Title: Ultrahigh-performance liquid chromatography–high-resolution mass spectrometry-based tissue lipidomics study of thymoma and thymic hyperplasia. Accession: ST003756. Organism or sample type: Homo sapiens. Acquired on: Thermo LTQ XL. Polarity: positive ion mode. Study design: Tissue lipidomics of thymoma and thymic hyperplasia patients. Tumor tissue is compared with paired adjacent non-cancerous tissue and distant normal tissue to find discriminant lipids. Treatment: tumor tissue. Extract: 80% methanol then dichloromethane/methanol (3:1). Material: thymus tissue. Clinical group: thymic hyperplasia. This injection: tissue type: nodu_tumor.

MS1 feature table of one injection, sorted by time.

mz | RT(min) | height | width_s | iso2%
479.307 | 0.88 | 1.6e4 | 6 | -
304.248 | 0.88 | 1.3e4 | 4 | -
337.272 | 0.88 | 1.0e4 | 5 | -
621.393 | 0.88 | 9.1e3 | 4 | -
302.268 | 0.88 | 7.4e3 | 5 | -
415.199 | 0.88 | 7.2e3 | 11 | -
458.346 | 0.88 | 6.9e3 | 5 | -
644.491 | 0.90 | 5.0e4 | 5 | -
1004.616 | 0.90 | 4.7e4 | 4 | -
688.516 | 0.90 | 3.5e4 | 5 | -
814.619 | 0.90 | 2.5e4 | 5 | -
477.352 | 0.90 | 2.5e4 | 6 | -
507.269 | 0.90 | 2.4e4 | 5 | -
548.253 | 0.90 | 2.4e4 | 6 | -
776.567 | 0.90 | 1.4e4 | 8 | -
465.126 | 0.90 | 5.3e3 | 5 | -
600.465 | 0.91 | 6.2e4 | 5 | -
463.129 | 0.91 | 4.9e4 | 5 | -
524.296 | 0.91 | 4.6e4 | 5 | -
481.154 | 0.91 | 2.6e4 | 5 | -
840.631 | 0.91 | 1.6e4 | 4 | -
558.376 | 0.91 | 1.5e4 | 5 | -
838.615 | 0.91 | 1.5e4 | 4 | -
973.623 | 0.91 | 1.3e4 | 5 | -
1023.639 | 0.91 | 1.3e4 | 8 | -
548.298 | 0.91 | 1.0e4 | 5 | -
400.341 | 0.91 | 1.0e4 | 5 | -
860.597 | 0.91 | 8.4e3 | 4 | -
511.370 | 0.91 | 7.8e3 | 7 | -
353.351 | 0.93 | 6.2e4 | 5 | -
508.186 | 0.93 | 2.8e4 | 5 | -
242.284 | 0.93 | 2.7e4 | 5 | -
980.617 | 0.93 | 2.3e4 | 4 | -
526.408 | 0.93 | 2.1e4 | 5 | -
392.291 | 0.93 | 2.0e4 | 6 | -
702.532 | 0.93 | 1.3e4 | 5 | -
256.227 | 0.93 | 1.1e4 | 5 | -
1000.641 | 0.93 | 9.2e3 | 6 | -
1031.601 | 0.93 | 9.2e3 | 6 | -
790.587 | 0.93 | 6.7e3 | 5 | -
